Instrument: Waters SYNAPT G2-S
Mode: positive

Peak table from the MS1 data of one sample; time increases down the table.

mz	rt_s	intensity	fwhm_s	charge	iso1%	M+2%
323.123	764	1.6e2	51	-	-	-
175.132	767	4.0e2	106	-	-	-
207.099	767	3.6e2	83	-	-	-
164.107	767	2.7e2	119	-	-	-
338.107	767	2.5e2	52	-	-	-
156.080	767	2.5e2	55	-	-	-
163.123	767	2.1e2	47	-	-	-
279.156	767	2.1e2	106	-	-	-
122.072	767	1.7e2	91	-	-	-
291.872	767	1.4e2	36	-	-	-
287.086	767	1.2e2	28	-	-	-
123.092	771	1.5e3	229	-	-	-
317.121	771	7.0e2	91	-	-	-
176.118	771	4.4e2	83	-	-	-
226.161	771	2.8e2	31	-	-	-
262.180	771	2.5e2	71	-	-	-
192.174	771	2.3e2	75	-	-	-
168.114	771	1.9e2	39	-	-	-
280.096	771	1.5e2	23	-	-	-
174.082	776	1.2e3	35	-	-	-
371.162	776	1.2e3	39	-	-	-
271.187	776	1.0e3	51	-	-	-
277.104	776	2.9e2	91	-	-	-
289.124	776	2.9e2	60	-	-	-
308.203	776	1.7e2	36	-	-	-
329.229	779	3.2e2	36	-	-	-
164.143	779	3.1e2	91	-	-	-
218.108	784	7.2e2	31	-	-	-
164.119	784	5.1e2	67	-	-	-
139.098	784	4.1e2	20	-	-	-
255.121	787	5.0e2	87	-	-	-
421.231	787	4.7e2	91	-	-	-
269.865	787	2.8e2	40	-	-	-
153.064	787	2.0e2	40	-	-	-
125.083	792	2.3e3	255	-	-	-
107.967	792	2.0e3	67	-	-	-
165.114	792	1.5e3	25	-	-	-
339.157	792	1.5e3	20	-	-	-
128.144	792	1.4e3	12	-	-	-
102.128	792	1.1e3	23	-	-	-
